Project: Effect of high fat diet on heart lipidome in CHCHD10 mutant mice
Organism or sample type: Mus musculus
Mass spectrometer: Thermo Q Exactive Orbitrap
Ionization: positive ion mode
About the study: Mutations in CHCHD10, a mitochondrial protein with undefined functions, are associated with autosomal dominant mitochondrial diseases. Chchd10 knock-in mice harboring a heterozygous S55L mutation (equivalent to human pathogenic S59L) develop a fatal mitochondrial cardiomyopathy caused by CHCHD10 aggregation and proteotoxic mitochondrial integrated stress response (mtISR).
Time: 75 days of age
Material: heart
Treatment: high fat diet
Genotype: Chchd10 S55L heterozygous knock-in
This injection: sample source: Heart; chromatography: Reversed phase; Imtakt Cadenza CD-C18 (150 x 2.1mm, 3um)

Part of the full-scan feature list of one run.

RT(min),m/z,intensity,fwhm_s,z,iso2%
22.60,787.667,2.0e6,30,-,-
22.60,1169.739,1.8e6,10,1,-
22.60,813.688,1.0e6,10,-,-
22.60,759.635,4.8e5,23,-,-
22.60,806.570,4.1e5,18,-,-
22.60,659.561,3.5e5,9,-,-
22.62,617.513,3.8e6,12,1,11
22.62,850.499,2.5e6,14,-,-
22.62,851.483,1.9e6,10,1,-
22.62,906.774,3.5e5,12,-,-
22.64,833.472,4.3e6,12,1,-
22.64,395.352,8.4e5,6,-,-
22.64,1187.750,8.1e5,12,1,33
22.64,754.651,4.4e5,8,-,-
22.64,882.717,2.9e5,12,-,-
22.64,1186.767,2.8e5,6,-,-
22.66,781.458,2.2e6,8,1,-
22.66,1034.815,1.4e6,9,1,31
22.66,782.684,9.5e5,14,1,-
22.66,370.404,7.2e5,8,1,-
22.66,1051.840,6.3e5,7,1,-
22.66,728.653,3.6e5,17,-,-
22.66,930.724,3.0e5,9,-,-
22.68,633.581,3.0e6,9,1,-
22.68,341.305,2.3e6,10,1,-
22.68,808.703,1.2e6,15,1,-
22.68,816.705,7.2e5,9,1,-
22.68,367.320,7.1e5,10,-,-
22.68,340.292,5.8e5,15,-,-
22.68,572.525,3.7e5,10,-,-
22.68,982.784,3.4e5,3,-,-
22.68,1121.994,3.1e5,7,-,-
22.69,607.565,4.2e6,10,1,-
22.69,634.541,2.8e6,17,1,-
22.69,720.650,2.0e6,9,1,14
22.69,702.638,1.1e6,8,1,-
22.69,874.723,1.0e6,15,1,-
22.69,369.336,9.7e5,8,1,-
22.69,696.638,9.2e5,12,-,-
22.69,639.649,8.4e5,8,-,-
22.69,682.670,6.7e5,10,1,-
22.69,651.590,4.6e5,9,-,-
22.69,900.741,3.4e5,10,-,-
22.69,784.642,3.0e5,6,-,-
22.69,1180.911,2.8e5,6,-,-
22.71,620.707,2.4e6,9,1,-
22.71,583.567,1.9e6,8,1,-
22.71,685.611,1.6e6,8,1,-
22.71,313.273,1.2e6,12,1,-
22.71,712.682,5.6e5,8,-,-
22.71,713.683,4.3e5,6,-,-
22.71,383.331,3.5e5,24,-,-
22.71,1027.841,3.4e5,7,-,-
22.71,578.587,3.0e5,5,-,-
22.71,736.060,2.7e5,7,-,-
22.73,609.581,3.3e6,8,1,10
22.73,565.555,2.5e6,8,1,-
22.73,591.571,2.3e6,8,1,10
22.73,1010.814,1.2e6,8,1,26
22.73,587.505,1.2e6,8,1,-
22.73,792.553,1.2e6,15,1,-
22.73,708.698,1.1e6,8,1,-
22.73,676.658,9.5e5,12,1,-
22.73,723.732,9.1e5,8,1,-
22.73,614.623,7.9e5,8,1,-
22.73,658.647,5.8e5,9,1,-
22.73,881.757,3.0e5,10,-,-
22.73,1041.807,3.0e5,6,-,-
22.75,1058.836,2.5e6,10,1,37
22.75,737.748,2.1e6,7,1,14
22.75,651.535,2.0e6,10,1,-
22.75,605.550,1.7e6,8,-,-
22.75,751.765,1.6e6,8,1,18
22.75,694.681,1.3e6,7,1,-
22.75,661.612,1.1e6,9,1,-
22.75,608.632,8.1e5,8,-,-
22.75,1042.818,5.6e5,8,1,-
22.75,672.627,3.6e5,5,-,-
22.75,945.745,3.0e5,17,-,-
22.75,785.588,2.8e5,12,-,-
22.75,808.582,2.7e5,17,-,-
22.77,1032.820,1.9e6,9,1,-
22.77,547.472,1.6e6,7,1,-
22.77,629.586,8.1e5,6,1,-
22.77,734.630,7.2e5,10,-,-
22.77,1030.819,6.5e5,21,1,-
22.77,609.637,5.5e5,7,-,-
22.77,678.640,5.1e5,13,1,-
22.77,932.789,4.8e5,20,1,-
22.77,653.626,4.3e5,5,-,-
22.77,613.518,4.1e5,7,1,-
22.77,837.731,3.9e5,9,-,-
22.77,855.744,3.8e5,15,-,-
22.77,580.536,3.3e5,9,-,-
22.77,663.949,3.2e5,21,-,-
22.77,600.588,3.1e5,13,-,-
22.77,1016.801,3.0e5,10,-,-
22.77,310.310,3.0e5,36,-,-
22.77,807.573,2.9e5,7,-,-
22.77,550.629,2.8e5,8,-,-
22.79,635.596,1.8e6,8,1,12
22.79,1128.315,9.2e5,7,1,101
22.79,617.585,8.8e5,9,1,-
22.79,760.644,8.7e5,15,1,-
22.79,626.606,6.1e5,10,1,-
22.79,652.624,5.8e5,10,-,-
22.79,796.700,5.3e5,12,1,-
22.79,916.795,4.9e5,17,1,-
22.79,696.614,2.9e5,6,-,-
22.81,872.711,2.7e6,8,1,-
22.81,786.656,6.8e5,22,-,-
22.81,891.784,4.4e5,10,-,-
22.83,834.717,1.7e6,20,1,-
22.83,1028.802,8.3e5,9,1,-
22.83,704.690,4.4e5,12,1,-
22.83,602.573,3.5e5,13,-,-
22.83,384.420,2.9e5,9,-,-
22.83,1018.818,2.9e5,10,-,-
22.85,860.733,1.9e6,15,1,-
22.85,682.634,1.2e6,13,1,-
22.85,835.486,9.5e5,19,1,-
22.85,708.649,6.7e5,14,1,-
22.85,619.528,4.0e5,9,1,-
22.85,645.543,3.2e5,6,-,-
22.85,647.597,3.2e5,9,-,-
22.85,822.717,3.0e5,7,-,-
22.87,636.555,7.3e5,14,1,-
22.87,794.620,6.2e5,9,-,-
22.87,1171.753,5.2e5,14,1,-
22.87,944.738,5.1e5,13,-,-
22.87,699.593,4.0e5,10,-,-
22.87,913.766,3.3e5,10,-,-
22.87,656.617,2.7e5,8,-,-
22.87,1055.821,2.7e5,8,-,-
22.89,828.650,2.8e6,8,1,20
22.89,684.613,1.6e6,15,-,-
22.89,887.752,5.6e5,20,-,-
22.89,762.598,3.0e5,8,-,-
22.91,653.663,1.4e6,9,1,-
22.91,696.686,1.0e6,11,1,-
22.91,726.696,4.0e5,7,1,-
22.91,609.524,3.8e5,6,-,-
22.91,853.516,3.6e5,12,-,-
22.91,660.953,3.5e5,17,-,-
22.91,745.557,3.3e5,22,-,-
22.91,738.061,2.8e5,7,-,-
22.93,664.660,2.6e6,9,1,10
22.93,646.649,1.9e6,9,1,11
22.93,892.717,1.0e6,8,1,-
22.93,730.669,6.4e5,7,1,-
22.93,1182.926,4.3e5,5,1,-
22.93,754.670,3.3e5,5,-,-
22.93,676.999,2.9e5,11,-,-
22.93,664.944,2.8e5,8,-,-
22.93,855.705,2.7e5,6,-,-
22.95,1069.349,4.8e6,7,1,58
22.95,1068.349,4.3e6,8,-,-
22.95,615.534,1.6e6,8,1,-
22.95,710.630,1.1e6,9,-,-
22.95,1004.804,1.0e6,8,1,-
22.95,782.644,9.8e5,7,1,-
22.95,711.631,9.7e5,7,1,-
22.95,713.644,7.0e5,8,1,-
22.95,826.712,4.3e5,7,1,-
22.95,661.951,3.2e5,19,-,-
22.97,736.644,2.5e6,11,1,15
22.97,762.660,2.5e6,8,1,16
22.97,549.487,6.5e5,8,1,-
22.97,653.549,5.7e5,8,-,-
22.97,838.693,4.6e5,4,-,-
22.97,559.509,4.1e5,6,-,-
22.97,728.654,4.0e5,6,-,-
22.97,908.789,3.8e5,4,1,-
22.97,1189.763,3.8e5,14,-,-
22.97,784.701,3.6e5,6,1,-
22.97,550.629,3.4e5,6,-,-
22.97,938.781,3.3e5,6,-,-
22.97,632.528,3.0e5,6,1,-
22.99,687.628,1.4e6,6,1,-
22.99,1187.751,1.0e6,8,-,-
22.99,704.655,7.7e5,6,-,-
22.99,919.815,4.1e5,7,-,-
22.99,910.749,3.2e5,11,-,-
22.99,766.579,3.1e5,8,-,-
23.01,722.665,2.8e6,6,1,-
23.01,836.732,2.6e6,16,1,-
23.01,810.718,1.5e6,8,1,-
23.01,980.804,1.2e6,13,1,-
23.02,575.503,5.8e6,26,1,-
23.02,809.490,3.6e6,7,1,-
23.04,777.618,5.0e6,9,1,14
23.04,630.553,2.8e6,20,-,-
23.04,727.566,2.7e6,9,-,-
23.04,477.445,2.7e6,8,1,-
23.04,696.650,2.0e6,7,1,-
23.04,463.430,1.9e6,9,-,-
23.04,657.487,1.6e6,9,1,-
23.04,781.613,1.4e6,7,1,-
23.04,453.299,1.3e6,9,-,-
23.04,273.257,1.2e6,6,-,-
